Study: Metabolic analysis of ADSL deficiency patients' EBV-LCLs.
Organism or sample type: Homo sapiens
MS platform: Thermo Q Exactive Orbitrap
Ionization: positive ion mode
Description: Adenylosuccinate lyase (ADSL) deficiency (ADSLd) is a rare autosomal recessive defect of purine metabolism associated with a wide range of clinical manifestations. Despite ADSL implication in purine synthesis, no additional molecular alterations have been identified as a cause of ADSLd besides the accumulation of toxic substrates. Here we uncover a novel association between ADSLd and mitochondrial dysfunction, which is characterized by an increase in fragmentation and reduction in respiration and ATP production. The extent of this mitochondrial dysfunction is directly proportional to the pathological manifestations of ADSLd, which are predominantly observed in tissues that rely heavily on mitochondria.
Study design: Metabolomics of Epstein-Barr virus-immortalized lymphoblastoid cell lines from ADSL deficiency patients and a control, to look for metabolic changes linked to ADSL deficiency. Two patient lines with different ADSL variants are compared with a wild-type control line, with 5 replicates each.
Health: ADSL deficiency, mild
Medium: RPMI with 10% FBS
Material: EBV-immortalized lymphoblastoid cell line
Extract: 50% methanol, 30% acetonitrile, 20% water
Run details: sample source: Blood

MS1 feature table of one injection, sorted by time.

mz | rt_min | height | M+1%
138.091 | 3.80 | 7.5e4 | -
414.259 | 3.80 | 7.2e4 | -
198.088 | 3.82 | 1.0e5 | -
434.312 | 3.82 | 9.9e4 | -
255.091 | 3.82 | 9.3e4 | -
215.023 | 3.82 | 8.0e4 | -
185.117 | 3.82 | 7.6e4 | -
193.095 | 3.84 | 3.3e5 | -
84.044 | 3.84 | 1.6e5 | -
406.203 | 3.84 | 1.4e5 | -
302.147 | 3.84 | 1.1e5 | -
130.065 | 3.84 | 9.0e4 | -
221.092 | 3.84 | 8.3e4 | -
212.066 | 3.84 | 8.1e4 | -
194.129 | 3.84 | 7.9e4 | -
258.991 | 3.89 | 1.1e5 | -
216.066 | 3.91 | 6.4e5 | -
325.038 | 3.91 | 5.0e5 | 14
235.080 | 3.91 | 3.9e5 | -
303.056 | 3.91 | 2.4e5 | -
275.104 | 3.91 | 2.4e5 | -
139.098 | 3.91 | 2.3e5 | -
627.086 | 3.91 | 8.6e4 | -
259.092 | 3.91 | 7.8e4 | -
536.126 | 3.91 | 7.4e4 | -
101.080 | 3.91 | 7.3e4 | -
174.014 | 3.93 | 4.6e5 | -
252.997 | 3.93 | 2.5e5 | -
261.088 | 3.93 | 2.0e5 | -
214.006 | 3.93 | 1.9e5 | -
227.139 | 3.93 | 1.6e5 | -
476.062 | 3.93 | 1.0e5 | -
200.054 | 3.95 | 3.1e5 | -
98.984 | 3.95 | 3.0e5 | -
212.106 | 3.95 | 2.0e5 | -
240.109 | 3.95 | 1.8e5 | -
175.002 | 3.95 | 1.5e5 | -
215.040 | 3.95 | 1.4e5 | -
263.061 | 3.95 | 1.1e5 | -
262.124 | 3.95 | 8.6e4 | -
225.085 | 3.95 | 7.1e4 | -
201.087 | 3.97 | 1.3e5 | -
220.182 | 3.97 | 9.8e4 | -
214.108 | 3.97 | 7.5e4 | -
195.996 | 3.99 | 3.1e5 | -
218.110 | 3.99 | 7.3e4 | -
236.073 | 4.01 | 2.9e5 | -
242.083 | 4.01 | 1.2e5 | -
130.123 | 4.01 | 8.8e4 | -
166.111 | 4.01 | 8.7e4 | -
167.095 | 4.01 | 7.9e4 | -
187.999 | 4.01 | 7.8e4 | -
224.128 | 4.01 | 7.1e4 | -
261.121 | 4.03 | 7.0e5 | -
187.108 | 4.03 | 5.0e5 | 13
201.124 | 4.03 | 2.6e5 | -
184.061 | 4.03 | 2.1e5 | -
202.071 | 4.03 | 1.8e5 | -
102.068 | 4.03 | 1.1e5 | -
214.117 | 4.03 | 8.8e4 | -
149.100 | 4.03 | 8.3e4 | -
168.069 | 4.03 | 7.9e4 | -
601.334 | 4.05 | 8.1e4 | -
409.020 | 4.05 | 7.5e4 | -
250.118 | 4.05 | 7.2e4 | -
262.165 | 4.08 | 5.2e5 | -
298.083 | 4.08 | 1.8e5 | -
347.020 | 4.08 | 8.1e4 | -
184.133 | 4.08 | 7.4e4 | -
217.118 | 4.10 | 2.7e5 | -
279.978 | 4.10 | 1.7e5 | -
101.074 | 4.10 | 9.4e4 | -
314.160 | 4.10 | 8.6e4 | -
455.188 | 4.12 | 1.6e5 | -
183.113 | 4.12 | 1.4e5 | -
732.552 | 4.12 | 9.3e4 | -
243.134 | 4.12 | 7.7e4 | -
250.080 | 4.14 | 8.7e5 | 11
76.076 | 4.14 | 2.5e5 | -
132.096 | 4.14 | 1.4e5 | -
174.149 | 4.14 | 8.3e4 | -
186.185 | 4.14 | 7.2e4 | -
251.164 | 4.14 | 7.2e4 | -
234.145 | 4.16 | 3.4e5 | -
385.102 | 4.16 | 2.5e5 | -
342.202 | 4.16 | 1.3e5 | -
266.054 | 4.16 | 7.6e4 | -
211.069 | 4.18 | 3.5e5 | 20
98.984 | 4.18 | 2.5e5 | -
215.094 | 4.18 | 1.1e5 | -
461.167 | 4.18 | 1.1e5 | -
206.102 | 4.18 | 8.0e4 | -
788.612 | 4.18 | 7.5e4 | -
300.180 | 4.18 | 7.5e4 | -
320.243 | 4.20 | 1.3e5 | -
117.102 | 4.20 | 1.0e5 | -
218.102 | 4.20 | 9.9e4 | -
228.084 | 4.20 | 8.7e4 | -
169.133 | 4.20 | 7.9e4 | -
134.106 | 4.24 | 2.5e5 | -
139.050 | 4.24 | 1.5e5 | -
132.120 | 4.24 | 1.4e5 | -
133.108 | 4.24 | 9.0e4 | -
611.183 | 4.24 | 8.5e4 | -
684.201 | 4.24 | 8.4e4 | -
734.566 | 4.24 | 8.3e4 | -
112.039 | 4.24 | 8.3e4 | -
131.118 | 4.24 | 7.6e4 | -
250.051 | 4.26 | 5.7e5 | -
141.066 | 4.26 | 5.4e5 | -
106.086 | 4.26 | 4.9e5 | -
132.097 | 4.26 | 4.5e5 | -
132.098 | 4.26 | 4.4e5 | -
192.024 | 4.26 | 2.6e5 | -
164.092 | 4.26 | 2.6e5 | -
214.099 | 4.26 | 2.5e5 | -
212.084 | 4.26 | 2.4e5 | -
106.050 | 4.26 | 2.1e5 | -
161.092 | 4.26 | 2.0e5 | -
212.086 | 4.26 | 1.9e5 | -
133.099 | 4.26 | 1.7e5 | -
172.060 | 4.26 | 1.7e5 | -
395.356 | 4.26 | 1.5e5 | -
212.127 | 4.26 | 1.4e5 | -
240.170 | 4.26 | 1.3e5 | -
132.061 | 4.26 | 1.2e5 | -
132.109 | 4.26 | 1.1e5 | -
191.128 | 4.26 | 1.0e5 | -
214.253 | 4.26 | 8.1e4 | -
170.129 | 4.26 | 8.0e4 | -
124.076 | 4.26 | 7.1e4 | -
370.233 | 4.29 | 4.4e5 | 23
132.107 | 4.29 | 3.2e5 | -
132.117 | 4.29 | 2.0e5 | -
328.160 | 4.29 | 1.1e5 | -
394.189 | 4.29 | 7.5e4 | -
132.106 | 4.31 | 2.3e5 | -
166.095 | 4.31 | 9.1e4 | -
244.079 | 4.31 | 8.0e4 | -
445.165 | 4.33 | 3.1e5 | -
514.312 | 4.33 | 1.2e5 | -
190.090 | 4.33 | 1.1e5 | -
89.060 | 4.33 | 9.0e4 | -
248.164 | 4.33 | 7.5e4 | -
205.120 | 4.35 | 3.5e5 | -
204.151 | 4.35 | 2.8e5 | -
145.050 | 4.35 | 2.6e5 | -
237.170 | 4.35 | 1.1e5 | -
343.189 | 4.35 | 1.0e5 | -
126.055 | 4.37 | 4.6e5 | -
129.102 | 4.37 | 4.5e5 | -
85.027 | 4.37 | 2.3e5 | -
152.047 | 4.37 | 2.1e5 | -
209.092 | 4.37 | 2.0e5 | -
214.099 | 4.37 | 1.8e5 | -
401.247 | 4.37 | 9.7e4 | -
148.060 | 4.39 | 4.7e5 | -
98.984 | 4.39 | 2.7e5 | -
118.081 | 4.39 | 2.3e5 | -
105.954 | 4.39 | 1.2e5 | -
237.196 | 4.39 | 7.7e4 | -
205.121 | 4.41 | 4.2e5 | -
204.139 | 4.43 | 3.0e5 | -
102.068 | 4.43 | 1.3e5 | -
204.131 | 4.46 | 8.6e5 | -
204.136 | 4.46 | 3.9e5 | -
85.028 | 4.46 | 2.5e5 | -
204.107 | 4.46 | 2.2e5 | -
204.142 | 4.46 | 1.7e5 | -
177.055 | 4.46 | 1.1e5 | -
239.089 | 4.46 | 9.4e4 | -
149.100 | 4.46 | 8.0e4 | -
204.093 | 4.48 | 6.0e5 | -
118.073 | 4.48 | 3.9e5 | -
98.984 | 4.48 | 2.7e5 | -
204.041 | 4.48 | 2.2e5 | -
332.999 | 4.48 | 1.8e5 | -
168.066 | 4.48 | 1.6e5 | -
139.050 | 4.48 | 1.5e5 | -
212.063 | 4.48 | 1.2e5 | -
312.193 | 4.48 | 1.0e5 | -
115.087 | 4.48 | 9.7e4 | -
150.128 | 4.48 | 8.6e4 | -
118.097 | 4.50 | 3.2e5 | -
251.123 | 4.50 | 2.6e5 | -
537.166 | 4.50 | 1.1e5 | -
206.046 | 4.50 | 9.9e4 | -
187.999 | 4.50 | 9.3e4 | -
297.988 | 4.50 | 8.8e4 | -
148.060 | 4.52 | 3.4e5 | -
338.143 | 4.52 | 1.2e5 | -
296.052 | 4.52 | 1.1e5 | -
134.081 | 4.52 | 9.6e4 | -
333.189 | 4.52 | 8.8e4 | -
118.092 | 4.54 | 3.2e5 | -
273.167 | 4.54 | 2.1e5 | -
188.201 | 4.54 | 1.8e5 | -
434.312 | 4.54 | 1.3e5 | -
100.039 | 4.54 | 9.1e4 | -
118.050 | 4.56 | 3.3e5 | -
129.066 | 4.56 | 2.6e5 | -
184.064 | 4.56 | 2.3e5 | -
610.183 | 4.56 | 1.6e5 | -
338.160 | 4.56 | 1.6e5 | -
155.081 | 4.56 | 9.6e4 | -
118.073 | 4.58 | 4.3e5 | -
186.113 | 4.58 | 3.8e5 | -
322.022 | 4.58 | 1.2e5 | -
232.017 | 4.58 | 8.6e4 | -
119.083 | 4.60 | 5.6e5 | -
150.058 | 4.60 | 3.4e5 | -
95.024 | 4.60 | 1.6e5 | -
107.060 | 4.60 | 1.0e5 | -
140.068 | 4.62 | 6.4e5 | -
132.143 | 4.62 | 1.0e5 | -
316.162 | 4.62 | 8.2e4 | -
216.058 | 4.64 | 3.7e5 | -
132.107 | 4.64 | 3.1e5 | -
458.103 | 4.64 | 2.8e5 | -
120.102 | 4.64 | 2.6e5 | -
147.076 | 4.64 | 2.1e5 | -
174.132 | 4.64 | 1.6e5 | -
132.060 | 4.64 | 1.3e5 | -
149.117 | 4.64 | 1.2e5 | -
188.128 | 4.64 | 1.1e5 | -
139.050 | 4.67 | 4.4e5 | -
460.100 | 4.67 | 2.6e5 | -
760.584 | 4.67 | 2.0e5 | -
118.069 | 4.67 | 1.3e5 | -
273.134 | 4.67 | 9.2e4 | -
79.029 | 4.67 | 8.2e4 | -
118.099 | 4.69 | 6.0e5 | -
315.158 | 4.69 | 2.5e5 | -
133.099 | 4.69 | 2.2e5 | -
212.085 | 4.69 | 2.1e5 | -
343.189 | 4.69 | 1.8e5 | -
176.139 | 4.69 | 1.6e5 | -
514.312 | 4.69 | 1.5e5 | -
282.030 | 4.69 | 1.4e5 | -
118.094 | 4.69 | 1.2e5 | -
151.087 | 4.69 | 1.1e5 | -
288.192 | 4.69 | 1.1e5 | -
206.102 | 4.69 | 9.9e4 | -
215.023 | 4.69 | 9.8e4 | -
291.070 | 4.71 | 6.6e5 | 14
370.234 | 4.71 | 4.1e5 | 28
87.100 | 4.71 | 2.7e5 | -
118.075 | 4.71 | 2.7e5 | -
118.122 | 4.71 | 2.6e5 | -
176.066 | 4.71 | 2.3e5 | -
212.128 | 4.71 | 1.4e5 | -
218.102 | 4.71 | 1.1e5 | -
118.083 | 4.73 | 4.9e5 | -
139.018 | 4.73 | 4.4e5 | -
132.109 | 4.73 | 1.5e5 | -
132.118 | 4.73 | 1.5e5 | -
140.071 | 4.73 | 1.1e5 | -
245.150 | 4.73 | 1.0e5 | -
611.184 | 4.73 | 8.9e4 | -
394.289 | 4.73 | 8.2e4 | -
215.077 | 4.73 | 7.4e4 | -
213.123 | 4.75 | 5.5e5 | 13
205.082 | 4.75 | 3.5e5 | -
98.984 | 4.75 | 2.6e5 | -
307.044 | 4.75 | 1.7e5 | -
224.186 | 4.75 | 1.0e5 | -
247.129 | 4.75 | 9.7e4 | -
132.061 | 4.75 | 9.5e4 | -
133.108 | 4.75 | 9.2e4 | -
199.180 | 4.75 | 7.5e4 | -
137.046 | 4.77 | 7.0e5 | -
269.088 | 4.77 | 3.1e5 | -
162.112 | 4.77 | 1.6e5 | -
332.096 | 4.77 | 1.2e5 | -
462.097 | 4.77 | 1.2e5 | -
223.169 | 4.77 | 9.3e4 | -
89.079 | 4.77 | 8.3e4 | -
194.129 | 4.77 | 7.3e4 | -
145.097 | 4.79 | 2.4e5 | -
132.087 | 4.79 | 1.9e5 | -
188.055 | 4.79 | 1.3e5 | -
232.127 | 4.79 | 1.2e5 | -
212.064 | 4.79 | 1.2e5 | -
157.061 | 4.81 | 1.8e5 | -
258.109 | 4.81 | 8.2e4 | -
333.189 | 4.83 | 8.3e4 | -
214.253 | 4.83 | 7.4e4 | -
423.183 | 4.83 | 7.3e4 | -
152.054 | 4.86 | 3.0e5 | -
221.138 | 4.86 | 9.0e4 | -
146.027 | 4.86 | 8.0e4 | -
148.043 | 4.88 | 1.5e5 | -
242.158 | 4.88 | 1.1e5 | -
226.107 | 4.88 | 7.1e4 | -
157.134 | 4.88 | 7.1e4 | -
310.176 | 4.90 | 7.4e4 | -
192.138 | 4.90 | 7.2e4 | -
98.984 | 4.92 | 3.4e5 | -
104.053 | 4.92 | 3.4e5 | -
102.055 | 4.92 | 1.5e5 | -
234.015 | 4.92 | 1.3e5 | -
283.175 | 4.94 | 1.1e5 | -
173.080 | 4.98 | 7.3e4 | -
250.118 | 5.02 | 8.1e4 | -
338.161 | 5.02 | 7.7e4 | -
120.066 | 5.02 | 7.5e4 | -
119.016 | 5.02 | 7.2e4 | -
117.139 | 5.05 | 7.5e5 | -
155.054 | 5.05 | 3.4e5 | -
226.068 | 5.05 | 1.2e5 | -
256.175 | 5.05 | 1.1e5 | -
269.111 | 5.05 | 9.4e4 | -
228.098 | 5.05 | 7.7e4 | -
168.102 | 5.05 | 7.1e4 | -
72.081 | 5.07 | 2.0e5 | -
214.117 | 5.07 | 7.9e4 | -
174.124 | 5.07 | 7.7e4 | -
223.129 | 5.13 | 3.9e5 | -
98.984 | 5.13 | 3.2e5 | -
234.918 | 5.15 | 3.4e5 | -
138.055 | 5.15 | 2.4e5 | -
148.087 | 5.15 | 2.2e5 | -
250.988 | 5.15 | 1.4e5 | -
296.918 | 5.15 | 1.1e5 | -
194.048 | 5.17 | 1.9e5 | -
270.181 | 5.17 | 1.8e5 | -
110.071 | 5.17 | 8.8e4 | -
192.087 | 5.17 | 8.7e4 | -
240.096 | 5.19 | 1.6e5 | -
239.089 | 5.19 | 1.3e5 | -
376.259 | 5.19 | 9.8e4 | -
177.055 | 5.19 | 9.3e4 | -
268.154 | 5.19 | 8.3e4 | -
100.039 | 5.19 | 8.0e4 | -
214.144 | 5.19 | 7.8e4 | -
520.332 | 5.19 | 7.7e4 | -
222.097 | 5.19 | 7.3e4 | -
188.071 | 5.21 | 5.1e5 | -
98.984 | 5.21 | 2.5e5 | -
273.167 | 5.21 | 2.1e5 | -
176.092 | 5.21 | 1.6e5 | -
229.141 | 5.21 | 1.4e5 | -
156.138 | 5.21 | 1.4e5 | -
194.102 | 5.21 | 1.2e5 | -
200.201 | 5.21 | 9.6e4 | -
182.081 | 5.21 | 7.6e4 | -
218.139 | 5.21 | 7.6e4 | -
188.027 | 5.24 | 8.4e4 | -
118.065 | 5.24 | 7.5e4 | -
256.059 | 5.26 | 1.5e5 | -
183.078 | 5.26 | 7.7e4 | -
199.105 | 5.28 | 1.5e5 | -
159.092 | 5.28 | 1.4e5 | -
218.114 | 5.28 | 1.2e5 | -
189.074 | 5.28 | 1.0e5 | -
159.076 | 5.28 | 8.0e4 | -
130.065 | 5.28 | 7.2e4 | -
182.048 | 5.30 | 1.2e5 | -
117.066 | 5.30 | 9.7e4 | -
362.023 | 5.30 | 7.9e4 | -
122.081 | 5.34 | 5.1e5 | -
105.954 | 5.34 | 1.0e5 | -
179.128 | 5.34 | 8.8e4 | -
107.060 | 5.34 | 8.8e4 | -
131.118 | 5.34 | 7.4e4 | -
166.111 | 5.34 | 7.2e4 | -
170.118 | 5.36 | 3.7e5 | -
178.086 | 5.36 | 9.3e4 | -
296.150 | 5.36 | 8.8e4 | -
134.081 | 5.38 | 1.2e5 | -
229.155 | 5.38 | 1.1e5 | -
309.204 | 5.38 | 9.6e4 | -
171.121 | 5.38 | 8.6e4 | -
225.148 | 5.38 | 7.4e4 | -
250.118 | 5.40 | 7.6e4 | -
174.992 | 5.43 | 9.9e4 | -
113.071 | 5.45 | 8.5e4 | -
166.975 | 5.45 | 7.3e4 | -
430.071 | 5.47 | 8.6e4 | -
237.196 | 5.49 | 7.2e4 | -
98.984 | 5.51 | 2.7e5 | -
205.118 | 5.51 | 1.9e5 | -
266.075 | 5.51 | 1.6e5 | -
210.113 | 5.51 | 7.5e4 | -
127.050 | 5.53 | 6.7e5 | -
112.051 | 5.53 | 2.9e5 | -
204.087 | 5.53 | 2.3e5 | -
101.067 | 5.53 | 8.6e4 | -
112.039 | 5.53 | 7.3e4 | -
244.093 | 5.55 | 2.6e5 | -
274.910 | 5.55 | 1.6e5 | -
296.052 | 5.55 | 1.3e5 | -
188.958 | 5.55 | 9.6e4 | -
318.900 | 5.55 | 8.8e4 | -
215.125 | 5.57 | 2.6e5 | -
360.047 | 5.57 | 1.5e5 | -
194.129 | 5.57 | 8.1e4 | -
174.149 | 5.57 | 7.7e4 | -
171.102 | 5.57 | 7.2e4 | -
167.095 | 5.62 | 8.4e4 | -
